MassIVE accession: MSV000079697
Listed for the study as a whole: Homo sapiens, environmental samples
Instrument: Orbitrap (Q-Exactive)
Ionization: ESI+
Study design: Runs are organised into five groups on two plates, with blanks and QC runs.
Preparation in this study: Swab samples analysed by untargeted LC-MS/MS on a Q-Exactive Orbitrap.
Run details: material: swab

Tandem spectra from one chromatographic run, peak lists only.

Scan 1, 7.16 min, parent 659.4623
strong (>30%): 659.464
medium (5-30%): 419.255
weak (<5%): 85.102 89.061 95.086 109.102 117.092 149.134 185.238 420.268 433.510 491.284 541.415

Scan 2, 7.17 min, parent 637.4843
strong (>30%): 233.190 619.471 620.475
medium (5-30%): 177.130 219.105 234.197 237.116 293.158 295.169 349.217 405.303 433.282 563.407 564.425

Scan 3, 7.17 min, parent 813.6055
strong (>30%): 813.605
weak (<5%): 126.104 135.992 151.100 153.156 283.268 529.341 535.868 738.372

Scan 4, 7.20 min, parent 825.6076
strong (>30%): 825.605
weak (<5%): 112.087 138.002 194.074 353.795 371.296 397.867 811.776

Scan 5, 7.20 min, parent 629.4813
strong (>30%): 418.250 474.313 475.317 530.375 586.438
medium (5-30%): 297.279 306.131 339.295 362.188 419.252 531.379 587.440 629.489
weak (<5%): 363.197

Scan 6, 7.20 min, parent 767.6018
strong (>30%): 767.600
weak (<5%): 75.100 85.077 87.045 89.061 95.087 115.076 178.808 208.254 218.116 229.005 258.027 396.334 736.984

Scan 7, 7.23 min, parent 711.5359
strong (>30%): 711.536
weak (<5%): 81.071 85.077 95.087 111.093 117.092 121.103 123.119 126.104 128.083 128.120 198.125 551.711 559.483

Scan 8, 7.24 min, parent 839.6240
strong (>30%): 839.620
weak (<5%): 85.077 87.045 89.061 99.082 115.077 117.092 175.135 233.179 317.970 341.308 555.354 556.363 585.403

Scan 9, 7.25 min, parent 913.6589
strong (>30%): 913.658
weak (<5%): 629.401 630.404 659.451

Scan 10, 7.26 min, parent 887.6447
strong (>30%): 887.643
weak (<5%): 91.059 694.143

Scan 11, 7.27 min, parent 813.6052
strong (>30%): 813.605
weak (<5%): 117.092 529.341

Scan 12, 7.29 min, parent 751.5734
strong (>30%): 751.569
weak (<5%): 85.077 85.103 87.045 133.087 199.171 416.222 474.713

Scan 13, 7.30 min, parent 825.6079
strong (>30%): 825.606
weak (<5%): 85.077 112.088 133.088 585.408

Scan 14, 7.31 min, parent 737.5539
strong (>30%): 737.553
weak (<5%): 209.051

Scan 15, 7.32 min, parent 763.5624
strong (>30%): 763.567
weak (<5%): 75.045 81.071 83.086 95.087 97.102 109.102 117.092 131.072 157.124 313.279 314.279 341.304 342.314

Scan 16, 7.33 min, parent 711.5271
strong (>30%): 711.530
weak (<5%): 75.045 85.077 95.087 109.102 121.103 131.072 268.919 341.310 363.175 576.510

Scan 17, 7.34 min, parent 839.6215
strong (>30%): 839.621
weak (<5%): 555.350 556.360 585.409

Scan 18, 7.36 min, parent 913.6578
strong (>30%): 913.658
weak (<5%): 629.401 659.444

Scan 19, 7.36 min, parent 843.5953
strong (>30%): 843.596
weak (<5%): 99.082 113.062 117.092 154.123 394.983 396.038 517.776 535.354 541.730 559.334

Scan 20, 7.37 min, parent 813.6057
strong (>30%): 813.606
weak (<5%): 89.061 133.087 135.118 147.119 383.366 415.261 529.345

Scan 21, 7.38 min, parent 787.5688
strong (>30%): 787.569
medium (5-30%): 503.297 511.360
weak (<5%): 75.045 81.071 87.045 95.087 131.072 227.092 229.108 339.296 341.311 504.302 512.364

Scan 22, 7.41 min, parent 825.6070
strong (>30%): 825.605
weak (<5%): 83.087 85.077 95.087 112.088 133.087 260.838 373.379 543.361 754.504

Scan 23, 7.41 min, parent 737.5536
strong (>30%): 737.553
weak (<5%): 209.048

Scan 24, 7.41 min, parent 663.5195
strong (>30%): 663.517
weak (<5%): 87.045 89.061 112.088 115.077 117.092 327.083 383.144 439.211 495.269 496.276 551.338 607.404 608.399

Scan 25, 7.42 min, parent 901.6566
strong (>30%): 901.657
weak (<5%): 85.077 304.078 617.392 659.444 779.200

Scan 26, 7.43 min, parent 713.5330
strong (>30%): 713.532
weak (<5%): 81.071 95.086

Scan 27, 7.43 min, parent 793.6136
strong (>30%): 793.609
weak (<5%): 85.077

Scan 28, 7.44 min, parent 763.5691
strong (>30%): 763.568
weak (<5%): 762.554

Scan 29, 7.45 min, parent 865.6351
strong (>30%): 865.636
weak (<5%): 89.061 97.929 131.071 234.178 339.117 341.310 373.935 454.853 465.872 472.198 581.375 582.387

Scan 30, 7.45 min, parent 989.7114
strong (>30%): 989.710
medium (5-30%): 705.454
weak (<5%): 151.904 493.840 906.148

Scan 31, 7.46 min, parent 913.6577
strong (>30%): 913.658
weak (<5%): 83.087 503.314 629.399 631.412 659.445

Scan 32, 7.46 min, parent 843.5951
strong (>30%): 843.595
weak (<5%): 419.863 567.397 832.198

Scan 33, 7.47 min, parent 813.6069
strong (>30%): 813.606
weak (<5%): 557.376

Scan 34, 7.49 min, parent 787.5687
strong (>30%): 787.568
medium (5-30%): 503.298 511.359
weak (<5%): 75.045 81.071 87.045 95.087 109.102 131.072 227.092 229.107 341.312 504.300 512.363

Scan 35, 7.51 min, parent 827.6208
strong (>30%): 827.620
weak (<5%): 83.087 89.061 95.021 112.088 115.077 117.092 169.085 203.012 308.825 543.360 575.740

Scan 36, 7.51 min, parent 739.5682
strong (>30%): 739.568
weak (<5%): 83.087 209.051

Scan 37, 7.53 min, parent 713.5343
strong (>30%): 713.532
weak (<5%): 75.045 81.071 87.045 89.061 90.977 109.103 117.093 173.155 175.135 204.775 342.316 373.239 382.001

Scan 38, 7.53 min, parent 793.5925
strong (>30%): 793.590
weak (<5%): 81.071 85.077 89.061 117.056 117.092 188.178 725.568

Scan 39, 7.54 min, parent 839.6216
strong (>30%): 839.621
weak (<5%): 555.353 585.403

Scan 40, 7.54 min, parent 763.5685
strong (>30%): 763.569
weak (<5%): 481.319

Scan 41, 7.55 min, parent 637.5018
strong (>30%): 637.501
medium (5-30%): 283.268
weak (<5%): 85.077 124.829 219.804 311.298

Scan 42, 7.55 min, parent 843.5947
strong (>30%): 843.595
weak (<5%): 147.830 417.741 559.333 560.334 567.393

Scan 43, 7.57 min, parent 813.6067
strong (>30%): 813.606

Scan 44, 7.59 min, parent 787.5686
strong (>30%): 787.568
medium (5-30%): 75.045 503.297 504.302 511.360 512.365
weak (<5%): 81.071 95.087 109.102 129.056 131.072 227.093 229.108 341.308

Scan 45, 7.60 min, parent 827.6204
strong (>30%): 827.620
weak (<5%): 115.076 457.103 543.360 585.413 760.613

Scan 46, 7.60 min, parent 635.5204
strong (>30%): 635.523
medium (5-30%): 90.978
weak (<5%): 95.087 109.103 135.119 145.983 147.120 158.966 200.900 226.955 327.233 339.255 376.256 421.000

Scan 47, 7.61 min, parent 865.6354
strong (>30%): 865.637
weak (<5%): 341.312 431.165 453.930 581.370 706.726

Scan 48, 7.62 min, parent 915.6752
strong (>30%): 915.673
weak (<5%): 90.978 218.763 283.266 631.414 659.450

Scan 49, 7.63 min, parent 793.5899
strong (>30%): 793.587
weak (<5%): 85.077 430.056 725.568

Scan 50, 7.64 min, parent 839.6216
strong (>30%): 839.621
weak (<5%): 555.351 585.409

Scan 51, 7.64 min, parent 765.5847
strong (>30%): 765.584
weak (<5%): 227.204 255.236 283.268 481.324

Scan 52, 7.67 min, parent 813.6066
strong (>30%): 813.606
weak (<5%): 117.092

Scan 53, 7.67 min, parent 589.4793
strong (>30%): 589.481
weak (<5%): 90.977 95.087 119.072 241.218 293.212 297.281 383.781 469.003 519.469

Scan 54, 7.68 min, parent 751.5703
strong (>30%): 751.569

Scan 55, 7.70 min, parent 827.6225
strong (>30%): 827.621
weak (<5%): 85.077 90.978 95.087 112.088 133.087 147.119 175.150 186.921 283.267 397.384 415.259 543.363 636.659

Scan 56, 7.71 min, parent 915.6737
strong (>30%): 915.673
weak (<5%): 89.061 95.087 133.087 135.118 147.118 161.134 203.181 397.383 398.391 503.315 631.401 632.422 659.444

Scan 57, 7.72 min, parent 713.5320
strong (>30%): 713.532
weak (<5%): 75.045 89.061 90.978 95.087 109.103 131.072 429.269 430.271 437.331 633.456 665.426 665.943 666.437

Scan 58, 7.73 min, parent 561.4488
strong (>30%): 561.448
medium (5-30%): 90.978
weak (<5%): 80.949 81.071 86.980 97.102 125.098 156.177 187.053 204.252 330.848 472.688 558.736

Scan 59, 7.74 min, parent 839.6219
strong (>30%): 226.951 839.621
medium (5-30%): 90.977 158.966 362.927 430.913
weak (<5%): 226.931 227.958 286.993 294.943

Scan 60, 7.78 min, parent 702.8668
strong (>30%): 90.977 158.964 226.951
medium (5-30%): 80.948 216.926 226.930 294.943 362.926 563.504
weak (<5%): 296.869

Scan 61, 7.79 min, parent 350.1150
strong (>30%): 268.062 270.060 309.088
medium (5-30%): 227.035 269.066 311.086
weak (<5%): 228.019 229.015 310.091

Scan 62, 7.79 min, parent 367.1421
strong (>30%): 268.062 270.060 309.088 311.086 322.310
medium (5-30%): 80.948 90.977 138.993 227.035 244.062 269.065 310.091 323.313
weak (<5%): 82.946

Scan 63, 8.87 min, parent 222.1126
strong (>30%): 113.964 155.975 156.985 177.956 200.020 200.972 222.116
medium (5-30%): 119.049 131.976 137.964 141.959 159.969 174.996 178.125
